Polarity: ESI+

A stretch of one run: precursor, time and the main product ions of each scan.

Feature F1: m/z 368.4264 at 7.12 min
95.0887  50, 149.1338  56, 175.1496  55, 219.1789  62, 309.2842  69, 321.2098  112, 339.2242  55, 368.4255  999

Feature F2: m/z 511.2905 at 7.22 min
88.0761  53, 142.9383  999, 184.8885  56, 256.2637  159, 323.1909  69

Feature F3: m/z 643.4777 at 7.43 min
115.9640  80, 156.9903  92, 184.8889  54, 195.9219  137, 213.9308  131, 233.9466  59, 357.2849  72, 358.2826  79, 391.3206  47, 397.2403  65, 641.4361  54, 643.4756  999

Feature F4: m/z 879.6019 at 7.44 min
164.9215  9, 312.2987  8, 426.7440  8, 877.5869  53, 879.6016  999

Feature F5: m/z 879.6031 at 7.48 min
142.9381  20, 217.1063  26, 284.8163  23, 311.2942  22, 312.3034  19, 649.7798  18, 877.5820  70, 879.6006  999

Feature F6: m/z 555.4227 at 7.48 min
142.9380  266, 501.3958  29, 552.6380  170, 555.4235  999

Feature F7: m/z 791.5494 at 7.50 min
312.2972  7, 791.5497  999

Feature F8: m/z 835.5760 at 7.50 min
833.5580  176, 835.5759  999

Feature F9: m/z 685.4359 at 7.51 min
685.4362  999

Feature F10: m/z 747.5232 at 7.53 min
747.5228  999

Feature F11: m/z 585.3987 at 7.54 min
284.8139  37, 299.1413  67, 319.1384  108, 413.9785  35, 475.9895  52, 527.4020  41, 558.0203  164, 585.3970  999

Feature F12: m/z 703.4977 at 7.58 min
89.0602  10, 184.0753  35, 184.8898  14, 195.0017  16, 306.2782  16, 419.2416  9, 429.3385  9, 551.3254  12, 700.4726  14, 703.4975  999

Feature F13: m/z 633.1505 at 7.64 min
73.0472  14, 223.0638  28, 225.0568  17, 266.9983  10, 268.0005  9, 268.9968  10, 282.0488  12, 283.0502  13, 285.0078  12, 300.0616  9, 301.0623  10, 329.2424  16, 343.0144  13, 355.0790  20, 356.0692  32, 357.0705  47, 359.0297  12, 633.1497  999

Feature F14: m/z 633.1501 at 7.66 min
131.0078  14, 164.9178  21, 223.0658  33, 224.0648  19, 225.0529  20, 227.0367  19, 266.9996  23, 283.0493  28, 285.0123  14, 287.0090  18, 299.0552  14, 301.0613  13, 355.0704  18, 356.0712  39, 357.0688  30, 360.0251  13, 431.0791  16, 633.1499  999

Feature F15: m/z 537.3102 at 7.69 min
142.9396  31, 184.8896  54, 281.2943  65, 282.2790  360, 283.2852  62, 299.3033  132, 311.2987  29, 537.3113  999

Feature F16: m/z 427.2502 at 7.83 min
164.9849  379, 179.0013  999, 180.9793  189, 180.9971  186, 184.8901  91, 194.9973  358, 195.9967  112, 196.9753  102, 197.0128  204, 198.9922  132, 210.9891  141, 213.0062  238, 214.9805  98, 229.0022  205, 247.0647  221, 263.0584  148, 265.0776  117, 427.2517  301

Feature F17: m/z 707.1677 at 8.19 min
73.0462  34, 184.0727  56, 223.0607  39, 247.0543  33, 284.8197  32, 300.0634  27, 357.0733  41, 705.4724  34, 707.1677  999

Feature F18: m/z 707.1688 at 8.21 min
223.0652  35, 225.0625  14, 281.0469  12, 285.0090  22, 287.0083  21, 299.0655  17, 300.0639  16, 341.0186  18, 342.0213  12, 343.0202  13, 355.0692  33, 356.0728  15, 357.0675  52, 358.0699  12, 361.0247  17, 431.0934  14, 705.4907  13, 707.1682  999

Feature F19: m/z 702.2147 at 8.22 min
73.0474  119, 147.0659  103, 223.0623  440, 225.0492  121, 267.0005  234, 281.0516  261, 285.0114  188, 299.0607  260, 300.0634  111, 306.2773  170, 341.0182  255, 342.0152  109, 355.0705  999, 356.0692  277, 357.0666  164, 359.0297  239, 371.1015  289, 429.0883  226

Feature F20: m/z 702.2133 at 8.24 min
223.0619  420, 225.0417  185, 266.9993  326, 281.0496  195, 299.0638  341, 306.2814  457, 341.0193  298, 342.0178  205, 343.0160  194, 355.0695  999, 356.0713  359, 357.0650  154, 359.0295  252, 360.0338  163, 371.1029  294, 429.0887  235, 699.4818  168, 699.7194  186

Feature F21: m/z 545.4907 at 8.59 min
542.4418  167, 543.3748  123, 545.4888  999

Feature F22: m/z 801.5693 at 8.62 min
117.0900  28, 162.9086  43, 284.8136  33, 538.5135  28, 637.5228  133, 638.5297  59, 663.5455  27, 799.5522  28, 801.5719  999

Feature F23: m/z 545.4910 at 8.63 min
245.2323  102, 545.4947  999

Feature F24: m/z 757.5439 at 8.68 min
148.0033  52, 184.0739  83, 486.2638  106, 755.6188  50, 757.5482  999

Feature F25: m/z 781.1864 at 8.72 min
223.0645  28, 224.0652  17, 281.0532  33, 282.0516  19, 285.0121  15, 299.0629  19, 341.0177  22, 342.0187  18, 343.0140  31, 355.0726  51, 356.0701  67, 357.0689  72, 361.0290  15, 371.1038  34, 372.0990  21, 373.0992  31, 431.0911  26, 781.1891  999

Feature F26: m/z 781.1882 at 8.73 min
223.0634  42, 281.0501  34, 283.0505  28, 287.0045  22, 299.0670  25, 341.0203  25, 355.0708  81, 356.0708  59, 357.0679  92, 358.0691  27, 359.0286  23, 360.0302  21, 361.0211  26, 371.1016  20, 372.1026  21, 373.0999  25, 431.0865  20, 781.1879  999

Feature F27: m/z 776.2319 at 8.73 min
149.0449  137, 223.0631  305, 224.0649  119, 267.0008  155, 281.0512  423, 285.0099  161, 299.0617  320, 300.0629  117, 341.0182  302, 355.0702  999, 356.0712  421, 357.0703  265, 359.0284  314, 360.0289  115, 371.1012  390, 372.1041  134, 429.0869  234, 430.0910  118

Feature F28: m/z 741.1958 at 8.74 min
73.0472  156, 147.0649  301, 149.0446  506, 221.0848  208, 225.0432  235, 239.0935  172, 266.9978  141, 281.0511  999, 282.0528  227, 299.0622  799, 300.0610  206, 341.0176  561, 344.9766  155, 355.0708  299, 359.0297  401, 360.0267  158, 415.0349  265, 429.0894  145

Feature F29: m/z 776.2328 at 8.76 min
223.0648  249, 224.0632  124, 225.0459  105, 281.0508  243, 282.0485  80, 285.0111  152, 299.0608  193, 300.0658  84, 341.0174  233, 342.0185  96, 355.0714  999, 356.0688  250, 357.0643  144, 359.0307  240, 361.0271  115, 371.1046  226, 429.0883  259, 445.1178  84

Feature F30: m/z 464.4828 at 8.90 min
109.1036  51, 147.1155  49, 225.0419  109, 281.0466  64, 299.0625  82, 383.3224  52, 461.3618  47, 464.4826  999

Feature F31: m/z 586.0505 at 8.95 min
164.9205  57, 265.0953  55, 455.9932  61, 475.9963  256, 558.0161  999, 559.0150  61, 586.0471  333

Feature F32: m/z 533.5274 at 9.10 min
119.0838  62, 123.1170  107, 281.2931  119, 282.2790  999, 283.2789  71, 299.3044  174, 307.8000  65, 318.7917  131, 325.8121  55, 336.8011  86, 361.7922  68, 363.1740  63, 363.7982  128, 408.7871  145, 453.7869  68, 471.7878  53, 531.3417  100, 531.3880  168

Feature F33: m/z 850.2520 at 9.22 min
223.0645  258, 266.9974  146, 281.0498  235, 285.0125  95, 297.0829  112, 299.0619  187, 341.0180  194, 342.0168  79, 355.0698  999, 356.0727  302, 357.0672  173, 359.0313  158, 371.1004  341, 372.1017  98, 373.0966  96, 429.0897  183, 430.0881  89, 445.1211  95

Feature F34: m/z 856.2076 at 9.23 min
223.0639  67, 281.0549  99, 283.0566  62, 299.0606  126, 301.0602  88, 355.0687  191, 356.0716  176, 357.0668  251, 358.0673  110, 360.0264  57, 361.0271  64, 371.1035  145, 372.1006  63, 373.1000  95, 429.0914  68, 430.0940  63, 431.0868  149, 856.2089  999

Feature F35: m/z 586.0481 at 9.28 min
95.0854  55, 149.1328  50, 247.2379  78, 265.2533  55, 309.9557  39, 331.9596  68, 393.9709  107, 413.9782  64, 455.9839  77, 475.9909  123, 494.0025  39, 540.0001  37, 557.9269  40, 558.0137  999, 559.0156  124, 583.4457  52, 586.0454  487

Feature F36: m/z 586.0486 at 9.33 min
119.9565  34, 309.9520  43, 334.2323  33, 352.9536  34, 393.9702  75, 413.9782  90, 455.9849  127, 475.9947  122, 494.0063  51, 558.0187  999, 559.0108  110, 586.0471  466

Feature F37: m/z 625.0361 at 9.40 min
393.9713  25, 475.9938  24, 477.9900  40, 540.0062  112, 558.0161  36, 622.0288  999, 623.0316  170

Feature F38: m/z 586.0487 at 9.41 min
125.9893  56, 283.2644  54, 331.9529  41, 393.9701  92, 413.9757  46, 455.9876  120, 475.9923  207, 558.0181  999, 559.0150  123, 586.0463  417

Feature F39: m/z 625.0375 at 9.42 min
393.9710  24, 455.9877  20, 475.9943  24, 477.9899  43, 540.0065  115, 558.0162  36, 622.0286  999, 623.0320  171

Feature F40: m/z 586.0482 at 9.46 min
123.9995  45, 290.9316  43, 362.1908  86, 393.9775  69, 418.2500  142, 419.2555  58, 427.2489  95, 428.2558  41, 455.9927  69, 474.3112  567, 475.3189  116, 475.9939  207, 476.3193  40, 530.3762  210, 531.3758  97, 558.0165  999, 559.0193  161, 586.0476  423

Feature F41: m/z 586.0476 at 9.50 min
247.0673  41, 302.2484  67, 349.9664  36, 393.9744  108, 413.9752  56, 416.9549  42, 427.2452  48, 455.9898  121, 474.3190  40, 475.9944  201, 476.9924  37, 477.9869  35, 558.0186  999, 559.0155  141, 586.0476  383

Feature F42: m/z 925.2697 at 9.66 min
223.0655  162, 281.0522  165, 285.0117  93, 299.0623  160, 341.0184  182, 355.0698  999, 356.0705  325, 357.0691  180, 359.0287  158, 371.1027  415, 372.0996  117, 373.0931  73, 429.0854  270, 430.0917  97, 431.0838  94, 445.1187  161, 922.0099  514, 923.0186  155

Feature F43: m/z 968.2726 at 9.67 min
221.0823  141, 223.0642  147, 239.0952  128, 281.0513  229, 299.0618  235, 341.0191  262, 355.0700  999, 356.0721  422, 357.0692  178, 359.0274  334, 360.0268  141, 371.1018  480, 372.1007  177, 373.0971  120, 429.0884  638, 430.0899  263, 431.0863  203, 445.1180  148

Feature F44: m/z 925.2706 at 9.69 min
207.0299  110, 223.0638  207, 266.9995  174, 281.0534  302, 297.0758  104, 299.0643  116, 341.0225  195, 355.0702  824, 356.0734  333, 357.0719  286, 359.0308  300, 371.1009  335, 372.1029  161, 429.0927  377, 430.0880  205, 445.1201  85, 922.0073  999, 923.0147  312

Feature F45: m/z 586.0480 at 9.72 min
117.9607  38, 125.9905  39, 204.9727  39, 393.9743  79, 455.9853  40, 475.9918  211, 558.0184  999, 559.0212  199, 586.0480  420

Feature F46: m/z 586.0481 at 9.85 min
115.9666  42, 228.9770  35, 237.1072  35, 309.9533  49, 351.9616  44, 393.9699  54, 413.9654  36, 455.9881  84, 475.9939  195, 558.0170  999, 559.0215  119, 560.0325  33, 586.0508  421

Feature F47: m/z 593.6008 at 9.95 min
109.1020  42, 142.9413  130, 281.0473  36, 309.3273  192, 310.3106  999, 311.3136  210, 327.3395  236, 328.3373  53, 355.0736  33, 590.4906  33, 590.5747  42, 591.3858  35, 593.5929  68
